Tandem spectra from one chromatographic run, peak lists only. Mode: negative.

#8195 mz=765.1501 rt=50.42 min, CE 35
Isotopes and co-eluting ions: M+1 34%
mz <- c(617.277, 635.321, 677.117, 720.904)
intensity <- c(10, 5, 100, 7)

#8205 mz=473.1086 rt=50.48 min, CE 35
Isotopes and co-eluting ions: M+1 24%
mz <- c(268.061, 269.064, 270.169, 311.197, 413.186)
intensity <- c(34, 100, 5, 6, 33)

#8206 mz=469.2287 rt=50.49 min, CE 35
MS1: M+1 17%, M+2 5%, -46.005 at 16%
mz <- c(423.297)
intensity <- c(100)

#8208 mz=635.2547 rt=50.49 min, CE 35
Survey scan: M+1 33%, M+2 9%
mz <- c(299.180, 491.315, 533.312, 573.342, 575.284)
intensity <- c(9, 100, 52, 12, 4)

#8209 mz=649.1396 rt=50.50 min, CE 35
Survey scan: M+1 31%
mz <- c(472.392, 473.302, 487.333, 587.310, 590.254, 613.331, 614.317, 617.516, 631.434, 632.414)
intensity <- c(31, 100, 22, 17, 18, 17, 36, 20, 77, 36)

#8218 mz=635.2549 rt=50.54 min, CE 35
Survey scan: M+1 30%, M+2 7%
mz <- c(299.215, 491.266, 533.301, 573.317)
intensity <- c(7, 100, 51, 12)

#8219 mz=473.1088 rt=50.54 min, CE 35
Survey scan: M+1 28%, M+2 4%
mz <- c(268.109, 269.087, 270.183, 311.170, 413.166)
intensity <- c(37, 100, 6, 7, 38)

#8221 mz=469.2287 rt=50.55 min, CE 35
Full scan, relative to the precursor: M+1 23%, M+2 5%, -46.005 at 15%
mz <- c(423.286)
intensity <- c(100)

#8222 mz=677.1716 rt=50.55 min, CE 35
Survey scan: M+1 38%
mz <- c(617.311, 633.312, 635.322, 644.224)
intensity <- c(6, 100, 5, 8)

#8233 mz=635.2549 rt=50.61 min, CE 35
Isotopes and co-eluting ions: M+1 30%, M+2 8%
mz <- c(299.201, 491.306, 533.352, 573.413)
intensity <- c(5, 100, 54, 9)

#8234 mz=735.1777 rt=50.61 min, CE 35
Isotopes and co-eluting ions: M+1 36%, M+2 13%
mz <- c(647.191, 673.239, 691.171)
intensity <- c(6, 23, 100)

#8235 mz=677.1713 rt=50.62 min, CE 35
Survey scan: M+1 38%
mz <- c(600.477, 617.302, 633.243, 644.264)
intensity <- c(5, 6, 100, 15)

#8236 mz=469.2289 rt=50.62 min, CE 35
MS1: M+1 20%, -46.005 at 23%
mz <- c(423.310)
intensity <- c(100)

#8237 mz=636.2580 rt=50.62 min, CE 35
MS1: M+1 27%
mz <- c(491.301, 492.329, 533.311, 534.288, 573.368, 574.322)
intensity <- c(100, 41, 46, 26, 8, 6)

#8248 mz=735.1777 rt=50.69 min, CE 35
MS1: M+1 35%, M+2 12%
mz <- c(673.211, 691.166)
intensity <- c(18, 100)

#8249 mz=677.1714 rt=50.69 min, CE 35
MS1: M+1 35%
mz <- c(600.286, 633.237, 644.235, 645.344)
intensity <- c(20, 100, 41, 9)

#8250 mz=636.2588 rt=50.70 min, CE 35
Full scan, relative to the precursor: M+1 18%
mz <- c(491.291, 492.313, 533.311, 534.320, 573.358, 574.355)
intensity <- c(100, 43, 48, 25, 9, 5)

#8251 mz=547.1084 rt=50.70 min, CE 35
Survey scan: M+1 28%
mz <- c(199.012, 270.249, 271.095, 339.359, 340.218, 387.432, 413.208, 414.254, 415.315, 529.202)
intensity <- c(19, 26, 39, 16, 14, 21, 25, 100, 22, 14)

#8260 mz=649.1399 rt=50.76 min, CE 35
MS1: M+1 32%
mz <- c(473.381, 572.294, 586.220, 598.279, 605.184, 616.339, 617.287, 618.387, 630.290, 631.398)
intensity <- c(14, 14, 8, 12, 28, 100, 18, 18, 34, 15)

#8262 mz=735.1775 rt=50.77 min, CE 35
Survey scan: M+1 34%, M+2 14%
mz <- c(647.235, 673.201, 691.115)
intensity <- c(7, 26, 100)

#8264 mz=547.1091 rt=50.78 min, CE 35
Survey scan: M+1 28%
mz <- c(199.122, 241.157, 250.027, 269.014, 307.071, 385.282, 413.244, 414.205, 501.318, 529.401)
intensity <- c(100, 71, 22, 46, 31, 40, 23, 33, 31, 30)

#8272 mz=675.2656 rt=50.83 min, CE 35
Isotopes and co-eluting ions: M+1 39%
mz <- c(599.379, 643.260)
intensity <- c(54, 100)

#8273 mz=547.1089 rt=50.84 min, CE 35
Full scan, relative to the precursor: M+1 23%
mz <- c(168.991, 199.163, 241.079, 263.064, 307.337, 325.310, 385.081, 427.143, 487.290, 529.293)
intensity <- c(13, 99, 100, 20, 30, 55, 25, 15, 26, 23)

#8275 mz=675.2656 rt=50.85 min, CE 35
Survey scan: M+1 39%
mz <- c(599.380, 600.371, 643.321, 644.308)
intensity <- c(44, 52, 100, 96)

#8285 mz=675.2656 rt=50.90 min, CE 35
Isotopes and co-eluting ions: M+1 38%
mz <- c(599.427, 643.299)
intensity <- c(54, 100)

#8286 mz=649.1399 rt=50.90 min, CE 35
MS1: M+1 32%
mz <- c(299.173, 471.366, 472.347, 473.484, 572.465, 588.473, 616.443, 618.212, 630.344, 631.353)
intensity <- c(10, 35, 100, 63, 25, 13, 57, 13, 52, 34)

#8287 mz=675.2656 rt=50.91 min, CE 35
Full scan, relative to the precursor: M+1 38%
mz <- c(599.358, 600.366, 643.306, 644.328)
intensity <- c(43, 42, 100, 77)

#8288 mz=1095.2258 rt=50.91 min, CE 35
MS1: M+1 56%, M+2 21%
mz <- c(391.134, 487.524, 503.657, 513.420, 681.335, 919.625, 961.691, 1033.537, 1067.193, 1077.405)
intensity <- c(14, 16, 34, 15, 30, 100, 13, 16, 21, 32)

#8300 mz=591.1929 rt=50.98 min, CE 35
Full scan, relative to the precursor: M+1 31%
mz <- c(271.010, 337.358, 415.407, 445.303, 499.446, 546.544, 547.444, 549.375, 572.635, 573.416)
intensity <- c(20, 18, 17, 100, 19, 18, 24, 34, 25, 37)

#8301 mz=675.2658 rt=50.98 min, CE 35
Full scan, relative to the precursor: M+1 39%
mz <- c(599.371, 600.354, 643.280, 644.370)
intensity <- c(45, 49, 96, 100)

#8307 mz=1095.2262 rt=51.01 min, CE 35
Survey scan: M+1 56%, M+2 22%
mz <- c(502.022, 502.956, 546.809, 547.802, 575.450, 617.577, 919.751, 920.754, 1051.378, 1077.144)
intensity <- c(11, 74, 100, 19, 11, 11, 34, 15, 11, 14)

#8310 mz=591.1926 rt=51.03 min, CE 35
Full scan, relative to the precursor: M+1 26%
mz <- c(269.247, 409.262, 414.450, 445.335, 453.357, 459.265, 461.342, 554.464, 561.484, 573.446)
intensity <- c(19, 6, 17, 100, 12, 7, 8, 7, 6, 22)

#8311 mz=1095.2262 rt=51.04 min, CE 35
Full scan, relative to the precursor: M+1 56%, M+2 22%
mz <- c(903.688, 919.419, 920.627, 921.568, 958.285, 1011.076, 1049.324, 1052.965, 1054.146, 1079.367)
intensity <- c(33, 42, 51, 100, 15, 14, 15, 89, 16, 23)

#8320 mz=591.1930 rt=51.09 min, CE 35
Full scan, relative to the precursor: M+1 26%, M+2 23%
mz <- c(275.305, 291.099, 413.843, 415.285, 426.984, 445.388, 499.403, 529.301, 547.387, 573.198)
intensity <- c(7, 8, 9, 57, 12, 100, 18, 48, 8, 47)

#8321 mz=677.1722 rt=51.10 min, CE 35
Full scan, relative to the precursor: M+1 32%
mz <- c(600.435, 633.289, 644.321, 645.328)
intensity <- c(9, 100, 20, 5)

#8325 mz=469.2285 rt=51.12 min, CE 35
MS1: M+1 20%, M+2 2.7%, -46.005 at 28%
mz <- c(423.284)
intensity <- c(100)

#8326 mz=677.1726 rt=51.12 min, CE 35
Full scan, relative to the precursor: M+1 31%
mz <- c(591.387, 600.402, 633.232, 644.283, 645.267)
intensity <- c(4, 7, 100, 16, 4)

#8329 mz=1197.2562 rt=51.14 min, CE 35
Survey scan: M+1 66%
mz <- c(585.558, 680.498, 786.683, 885.187, 1034.016, 1042.072, 1152.305, 1166.557, 1178.779, 1179.704)
intensity <- c(58, 26, 27, 55, 22, 28, 100, 31, 73, 61)

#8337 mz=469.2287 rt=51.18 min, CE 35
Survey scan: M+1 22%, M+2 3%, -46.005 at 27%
mz <- c(423.251)
intensity <- c(100)

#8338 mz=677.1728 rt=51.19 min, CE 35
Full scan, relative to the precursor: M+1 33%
mz <- c(600.297, 633.285, 644.334)
intensity <- c(5, 100, 9)

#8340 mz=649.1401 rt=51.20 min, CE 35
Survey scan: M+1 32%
mz <- c(451.986, 473.388, 517.211, 518.333, 605.442, 607.713, 613.308, 614.189, 631.217, 632.398)
intensity <- c(18, 63, 20, 19, 39, 19, 34, 23, 100, 77)

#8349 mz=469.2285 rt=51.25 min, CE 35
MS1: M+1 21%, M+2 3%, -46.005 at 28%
mz <- c(423.258)
intensity <- c(100)

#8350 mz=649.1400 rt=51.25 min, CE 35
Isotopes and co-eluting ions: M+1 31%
mz <- c(472.509, 473.376, 587.175, 588.282, 589.194, 604.382, 605.403, 613.433, 630.371, 631.390)
intensity <- c(44, 33, 25, 24, 18, 47, 100, 30, 74, 89)

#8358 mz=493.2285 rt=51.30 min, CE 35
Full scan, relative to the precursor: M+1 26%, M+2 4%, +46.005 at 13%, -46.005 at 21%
mz <- c(447.280)
intensity <- c(100)

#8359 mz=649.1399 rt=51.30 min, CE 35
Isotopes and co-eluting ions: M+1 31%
mz <- c(463.118, 472.353, 473.498, 587.414, 589.071, 604.781, 605.420, 613.348, 630.427, 631.396)
intensity <- c(19, 24, 70, 23, 20, 45, 36, 23, 68, 100)

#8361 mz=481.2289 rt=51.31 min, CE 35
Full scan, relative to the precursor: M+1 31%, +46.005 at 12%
mz <- c(157.055, 161.076, 174.979, 305.295, 337.231, 363.353, 401.434, 421.366, 435.339, 463.184)
intensity <- c(30, 18, 40, 52, 66, 24, 30, 97, 100, 92)

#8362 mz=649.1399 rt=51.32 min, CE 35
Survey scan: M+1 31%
mz <- c(473.413, 474.418, 588.307, 589.246, 590.468, 605.582, 606.401, 613.897, 631.394, 632.402)
intensity <- c(100, 19, 19, 35, 27, 27, 26, 40, 88, 63)

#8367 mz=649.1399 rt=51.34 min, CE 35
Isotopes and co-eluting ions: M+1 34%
mz <- c(473.124, 587.699, 588.359, 589.424, 604.459, 605.429, 607.401, 612.372, 630.251, 631.294)
intensity <- c(87, 23, 17, 32, 34, 27, 19, 20, 71, 100)

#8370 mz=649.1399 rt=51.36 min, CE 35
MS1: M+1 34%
mz <- c(473.383, 500.433, 587.489, 589.677, 590.553, 605.486, 606.379, 613.383, 631.429, 632.424)
intensity <- c(100, 38, 43, 29, 26, 27, 61, 29, 96, 63)

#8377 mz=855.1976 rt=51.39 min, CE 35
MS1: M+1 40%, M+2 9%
mz <- c(457.070, 591.344, 681.260, 699.347, 769.616, 795.262, 810.409, 811.348, 836.535, 837.311)
intensity <- c(29, 30, 40, 27, 21, 22, 96, 100, 22, 24)

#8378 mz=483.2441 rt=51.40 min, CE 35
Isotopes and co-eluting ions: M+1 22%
mz <- c(437.259, 447.338)
intensity <- c(100, 5)

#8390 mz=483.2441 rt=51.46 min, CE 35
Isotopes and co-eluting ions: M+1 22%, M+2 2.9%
mz <- c(437.245)
intensity <- c(100)

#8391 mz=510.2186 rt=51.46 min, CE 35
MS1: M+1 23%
mz <- c(306.175, 347.269, 434.466, 438.528, 448.277, 466.225, 467.153, 478.294, 491.274, 492.292)
intensity <- c(100, 44, 60, 38, 80, 86, 66, 69, 43, 99)

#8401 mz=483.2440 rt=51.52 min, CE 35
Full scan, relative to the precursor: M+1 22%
mz <- c(437.257, 447.289)
intensity <- c(100, 6)

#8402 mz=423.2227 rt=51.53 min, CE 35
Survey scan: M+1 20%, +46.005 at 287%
mz <- c(161.002, 291.161)
intensity <- c(13, 100)

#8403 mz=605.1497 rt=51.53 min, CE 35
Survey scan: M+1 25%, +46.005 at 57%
mz <- c(269.144, 311.241, 443.312, 473.213, 545.227, 563.318)
intensity <- c(100, 4, 5, 32, 27, 57)

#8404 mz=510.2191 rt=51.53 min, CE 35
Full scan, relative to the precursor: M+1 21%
mz <- c(281.263, 305.113, 306.305, 421.963, 434.352, 448.409, 466.398, 478.348, 492.362, 494.145)
intensity <- c(58, 99, 55, 42, 100, 51, 89, 51, 100, 36)

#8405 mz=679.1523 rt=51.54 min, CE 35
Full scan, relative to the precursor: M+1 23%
mz <- c(503.295, 586.234, 618.322, 619.342, 634.353, 635.254, 646.393, 647.413, 660.359, 661.488)
intensity <- c(30, 10, 18, 10, 13, 100, 20, 10, 20, 63)

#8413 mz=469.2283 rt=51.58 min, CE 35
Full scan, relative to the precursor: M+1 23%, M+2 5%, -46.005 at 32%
mz <- c(423.235)
intensity <- c(100)

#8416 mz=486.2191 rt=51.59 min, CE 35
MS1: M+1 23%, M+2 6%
mz <- c(200.775, 276.981, 283.219, 441.385, 443.475, 447.301, 448.262, 458.422, 468.980, 472.220)
intensity <- c(64, 39, 56, 100, 50, 91, 34, 97, 51, 33)

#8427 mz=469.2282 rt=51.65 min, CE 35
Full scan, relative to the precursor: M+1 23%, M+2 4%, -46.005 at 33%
mz <- c(423.282)
intensity <- c(100)

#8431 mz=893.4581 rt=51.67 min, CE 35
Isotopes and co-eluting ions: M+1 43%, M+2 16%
mz <- c(467.668, 545.324, 731.430, 760.366, 773.454, 805.278, 848.770, 849.428, 872.620, 873.617)
intensity <- c(12, 27, 13, 14, 12, 13, 20, 92, 64, 100)

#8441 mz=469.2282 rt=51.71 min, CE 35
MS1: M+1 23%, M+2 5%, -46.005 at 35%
mz <- c(423.276)
intensity <- c(100)

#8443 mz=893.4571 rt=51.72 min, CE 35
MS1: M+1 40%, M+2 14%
mz <- c(468.309, 525.062, 545.294, 546.225, 606.388, 761.378, 791.399, 849.313, 872.524, 873.637)
intensity <- c(14, 7, 20, 8, 6, 9, 10, 53, 36, 100)

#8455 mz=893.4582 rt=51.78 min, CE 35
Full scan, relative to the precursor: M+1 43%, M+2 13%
mz <- c(467.866, 545.275, 546.472, 689.008, 747.118, 769.475, 849.336, 872.679, 873.526, 875.706)
intensity <- c(17, 22, 18, 14, 14, 15, 58, 88, 100, 17)

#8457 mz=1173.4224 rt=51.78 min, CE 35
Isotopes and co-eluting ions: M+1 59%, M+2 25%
mz <- c(413.121, 1125.296, 1154.818)
intensity <- c(21, 25, 100)

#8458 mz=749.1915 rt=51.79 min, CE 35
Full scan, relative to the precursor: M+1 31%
mz <- c(661.216, 687.244, 705.188)
intensity <- c(23, 12, 100)

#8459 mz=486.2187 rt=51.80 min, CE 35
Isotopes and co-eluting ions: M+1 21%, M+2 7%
mz <- c(161.053, 282.227, 283.176, 305.234, 305.919, 324.070, 325.151, 397.181, 443.444, 467.331)
intensity <- c(21, 30, 100, 56, 25, 30, 31, 64, 32, 45)

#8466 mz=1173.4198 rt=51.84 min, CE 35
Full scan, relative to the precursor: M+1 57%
mz <- c(417.203, 487.265, 503.232, 544.902, 596.989, 702.060, 767.543, 996.941, 1155.356)
intensity <- c(22, 51, 67, 18, 34, 23, 100, 16, 25)

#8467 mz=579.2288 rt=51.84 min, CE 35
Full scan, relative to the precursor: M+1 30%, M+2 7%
mz <- c(535.393)
intensity <- c(100)

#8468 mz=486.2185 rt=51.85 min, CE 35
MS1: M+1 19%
mz <- c(282.125, 283.142, 299.204, 304.814, 337.113, 400.229, 425.242, 426.257, 427.125, 471.210)
intensity <- c(14, 100, 20, 22, 13, 14, 34, 24, 12, 15)

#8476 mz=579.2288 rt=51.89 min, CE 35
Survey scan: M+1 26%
mz <- c(535.352)
intensity <- c(100)

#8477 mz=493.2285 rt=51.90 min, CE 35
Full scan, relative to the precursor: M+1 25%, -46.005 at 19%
mz <- c(317.282, 331.332, 417.398, 447.238, 449.396, 465.235, 475.237)
intensity <- c(4, 5, 4, 100, 32, 5, 4)

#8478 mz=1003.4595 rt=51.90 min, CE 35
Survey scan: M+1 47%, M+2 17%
mz <- c(605.236, 730.479, 779.527, 827.461, 841.719, 914.797, 957.864, 959.572, 971.346, 985.490)
intensity <- c(18, 14, 41, 100, 12, 15, 16, 72, 15, 25)

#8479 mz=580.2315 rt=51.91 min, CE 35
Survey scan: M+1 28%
mz <- c(269.100, 399.245, 417.098, 465.335, 536.402, 555.277, 562.419, 564.389, 571.454, 573.243)
intensity <- c(41, 39, 54, 23, 77, 16, 38, 16, 14, 100)

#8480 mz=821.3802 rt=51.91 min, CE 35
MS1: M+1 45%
mz <- c(352.913, 423.328, 569.876, 657.386, 673.308, 725.363, 776.334, 777.443, 802.243, 803.426)
intensity <- c(20, 94, 12, 15, 19, 17, 46, 100, 12, 18)

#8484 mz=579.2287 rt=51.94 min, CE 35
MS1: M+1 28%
mz <- c(535.320)
intensity <- c(100)

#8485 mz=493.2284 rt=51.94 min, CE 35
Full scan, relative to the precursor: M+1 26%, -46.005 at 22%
mz <- c(447.349)
intensity <- c(100)

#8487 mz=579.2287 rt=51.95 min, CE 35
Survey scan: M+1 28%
mz <- c(269.276, 399.182, 535.476, 536.363, 555.238, 573.353)
intensity <- c(8, 4, 17, 100, 13, 14)

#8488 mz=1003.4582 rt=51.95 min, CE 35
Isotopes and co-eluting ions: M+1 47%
mz <- c(605.235, 779.688, 827.036, 827.639, 841.574, 881.850, 915.422, 958.877, 959.561, 985.488)
intensity <- c(25, 100, 58, 54, 36, 12, 17, 54, 80, 73)

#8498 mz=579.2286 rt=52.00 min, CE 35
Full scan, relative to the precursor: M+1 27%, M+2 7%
mz <- c(269.179, 353.383, 417.373, 520.298, 529.593, 536.383, 545.290, 555.399, 562.438, 573.287)
intensity <- c(13, 10, 12, 13, 8, 100, 11, 12, 53, 49)

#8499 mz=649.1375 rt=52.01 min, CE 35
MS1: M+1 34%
mz <- c(313.188, 355.170, 471.406, 472.299, 473.395, 588.274, 589.315, 607.182, 630.364, 631.530)
intensity <- c(100, 14, 14, 21, 37, 12, 22, 13, 21, 11)

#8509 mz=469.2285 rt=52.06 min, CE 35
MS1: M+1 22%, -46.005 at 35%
mz <- c(423.305)
intensity <- c(100)

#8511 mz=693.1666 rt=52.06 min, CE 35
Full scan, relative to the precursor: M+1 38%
mz <- c(471.306, 517.495, 549.528, 607.045, 633.357, 649.410, 660.376, 661.076, 674.574, 675.461)
intensity <- c(10, 100, 10, 11, 20, 33, 32, 11, 19, 75)

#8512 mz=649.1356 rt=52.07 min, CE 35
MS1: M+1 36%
mz <- c(298.234, 313.132, 355.116, 473.439, 588.391, 589.307, 605.347, 606.437, 607.232, 630.371)
intensity <- c(8, 100, 13, 6, 6, 7, 7, 7, 19, 5)

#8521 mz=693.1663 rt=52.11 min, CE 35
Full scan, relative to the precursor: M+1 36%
mz <- c(515.412, 517.396, 547.047, 617.230, 631.396, 633.376, 643.306, 649.316, 674.562, 675.507)
intensity <- c(11, 100, 14, 13, 15, 12, 12, 25, 29, 83)

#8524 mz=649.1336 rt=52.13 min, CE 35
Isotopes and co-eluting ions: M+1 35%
mz <- c(298.186, 313.101, 355.144, 473.431, 588.315, 589.294, 605.222, 606.388, 607.197)
intensity <- c(7, 100, 15, 6, 5, 7, 18, 6, 21)

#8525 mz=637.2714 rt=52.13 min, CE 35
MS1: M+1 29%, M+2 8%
mz <- c(493.301, 535.318, 575.390)
intensity <- c(100, 56, 10)

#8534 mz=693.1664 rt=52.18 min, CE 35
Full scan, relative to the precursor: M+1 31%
mz <- c(355.330, 517.420, 633.187, 643.345, 649.247, 657.010, 660.487, 661.429, 674.671, 675.515)
intensity <- c(22, 100, 65, 52, 19, 24, 37, 23, 53, 84)

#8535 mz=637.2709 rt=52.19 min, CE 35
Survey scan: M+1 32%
mz <- c(493.329, 535.334, 575.371)
intensity <- c(100, 59, 12)

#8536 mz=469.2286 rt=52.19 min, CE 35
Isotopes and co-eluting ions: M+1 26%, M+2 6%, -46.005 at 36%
mz <- c(423.271)
intensity <- c(100)

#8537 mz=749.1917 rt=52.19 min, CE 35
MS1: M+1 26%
mz <- c(587.419, 588.282, 605.584, 661.073, 687.164, 703.077, 705.044)
intensity <- c(5, 6, 5, 14, 16, 10, 100)

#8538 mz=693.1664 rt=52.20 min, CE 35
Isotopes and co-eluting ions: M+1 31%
mz <- c(517.342, 518.469, 633.367, 634.485, 649.630, 650.297, 657.458, 661.344, 675.384, 676.325)
intensity <- c(38, 14, 17, 13, 12, 14, 13, 32, 100, 24)

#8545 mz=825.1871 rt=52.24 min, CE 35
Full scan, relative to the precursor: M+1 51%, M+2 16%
mz <- c(781.254)
intensity <- c(100)

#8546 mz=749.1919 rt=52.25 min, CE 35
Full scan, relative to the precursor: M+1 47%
mz <- c(587.392, 588.331, 605.284, 606.280, 661.279, 687.289, 703.174, 704.517, 705.186)
intensity <- c(6, 13, 4, 5, 10, 20, 6, 9, 100)

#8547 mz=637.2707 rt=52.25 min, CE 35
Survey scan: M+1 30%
mz <- c(493.330, 494.338, 535.333, 536.328, 575.362, 576.363)
intensity <- c(100, 55, 52, 34, 9, 7)

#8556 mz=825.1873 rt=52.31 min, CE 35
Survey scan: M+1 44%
mz <- c(781.231)
intensity <- c(100)

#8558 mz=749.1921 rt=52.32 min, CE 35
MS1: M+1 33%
mz <- c(575.326, 587.259, 588.242, 589.233, 606.324, 661.220, 687.294, 705.165)
intensity <- c(8, 8, 20, 6, 7, 8, 20, 100)

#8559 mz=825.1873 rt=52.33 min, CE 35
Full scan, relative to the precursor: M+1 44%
mz <- c(499.318, 608.830, 650.577, 753.382, 781.227, 782.243, 803.576, 806.987, 807.656, 816.288)
intensity <- c(9, 10, 10, 16, 100, 92, 13, 23, 14, 24)

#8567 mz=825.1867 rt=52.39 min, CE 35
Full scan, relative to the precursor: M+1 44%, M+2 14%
mz <- c(781.277, 807.506)
intensity <- c(100, 4)

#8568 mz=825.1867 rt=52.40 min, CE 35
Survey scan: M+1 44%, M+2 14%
mz <- c(559.166, 601.144, 650.524, 780.650, 781.281, 782.367, 794.715, 804.428, 807.374, 808.352)
intensity <- c(9, 5, 7, 18, 100, 19, 7, 6, 8, 6)

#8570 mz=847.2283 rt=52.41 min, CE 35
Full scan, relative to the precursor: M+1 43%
mz <- c(802.653, 803.316)
intensity <- c(11, 100)

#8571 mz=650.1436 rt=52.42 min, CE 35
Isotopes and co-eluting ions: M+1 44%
mz <- c(313.141, 314.112, 473.369, 474.322, 587.301, 589.283, 590.463, 608.204, 631.398, 632.385)
intensity <- c(14, 9, 100, 27, 5, 6, 5, 6, 19, 9)

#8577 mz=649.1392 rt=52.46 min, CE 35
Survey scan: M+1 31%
mz <- c(313.180, 355.104, 455.452, 473.433, 587.323, 589.284, 605.437, 607.219, 630.296, 631.460)
intensity <- c(53, 9, 7, 100, 9, 19, 22, 12, 20, 24)

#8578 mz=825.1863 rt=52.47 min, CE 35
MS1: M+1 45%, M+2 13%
mz <- c(649.191, 781.200, 782.181)
intensity <- c(4, 100, 20)

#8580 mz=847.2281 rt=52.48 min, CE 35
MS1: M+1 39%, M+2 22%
mz <- c(803.270)
intensity <- c(100)

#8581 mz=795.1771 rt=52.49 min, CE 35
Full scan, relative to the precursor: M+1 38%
mz <- c(750.608, 751.309)
intensity <- c(21, 100)

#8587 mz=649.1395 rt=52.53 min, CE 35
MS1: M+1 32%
mz <- c(313.177, 355.124, 473.450, 587.379, 588.675, 589.291, 605.248, 607.088, 630.473, 631.331)
intensity <- c(68, 12, 100, 14, 15, 60, 45, 34, 13, 60)

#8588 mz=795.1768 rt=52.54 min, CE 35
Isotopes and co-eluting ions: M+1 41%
mz <- c(751.148)
intensity <- c(100)

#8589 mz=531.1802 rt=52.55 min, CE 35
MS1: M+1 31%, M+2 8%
mz <- c(227.080, 253.075, 270.066, 271.058, 330.116, 401.281)
intensity <- c(15, 100, 7, 32, 8, 42)

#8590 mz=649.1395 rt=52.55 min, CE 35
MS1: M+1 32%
mz <- c(313.261, 313.987, 473.396, 474.463, 590.368, 606.202, 608.199, 617.270, 631.329, 632.430)
intensity <- c(16, 11, 100, 30, 34, 15, 12, 12, 41, 37)

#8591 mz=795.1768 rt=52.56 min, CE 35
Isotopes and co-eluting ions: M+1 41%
mz <- c(619.461, 720.337, 733.212, 751.215, 752.288, 754.310, 763.340)
intensity <- c(7, 9, 5, 100, 70, 4, 8)

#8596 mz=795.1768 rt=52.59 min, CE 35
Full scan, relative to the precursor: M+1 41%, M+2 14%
mz <- c(751.193)
intensity <- c(100)

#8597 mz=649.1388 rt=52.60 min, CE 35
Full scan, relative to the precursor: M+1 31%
mz <- c(313.165, 355.035, 472.799, 473.427, 589.211, 605.327, 607.473, 617.425, 630.280, 631.492)
intensity <- c(18, 10, 12, 100, 34, 14, 20, 9, 29, 61)

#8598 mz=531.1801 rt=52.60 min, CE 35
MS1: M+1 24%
mz <- c(227.186, 253.116, 270.153, 271.104, 330.206, 401.212)
intensity <- c(13, 100, 7, 37, 9, 43)

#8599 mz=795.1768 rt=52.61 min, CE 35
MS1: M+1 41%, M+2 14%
mz <- c(615.349, 619.114, 751.190, 752.263, 764.376, 777.415)
intensity <- c(7, 6, 100, 51, 6, 16)

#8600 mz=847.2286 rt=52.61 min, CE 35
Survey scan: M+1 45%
mz <- c(802.821, 803.437)
intensity <- c(12, 100)

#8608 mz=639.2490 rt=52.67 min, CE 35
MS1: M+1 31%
mz <- c(300.142, 301.214, 315.176, 463.210, 477.319, 594.862, 595.503)
intensity <- c(11, 12, 16, 100, 17, 7, 21)

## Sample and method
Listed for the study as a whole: Petroselinum crispum, blank sample
Mass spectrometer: LTQ-FT (Thermo Fisher Scientific)
Run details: tissue: shoot; organism: Petroselinum crispum; treatment: cultivation shelf grown; cultivar: Paramount
Title: LC-MS analysis of parsley
Accession: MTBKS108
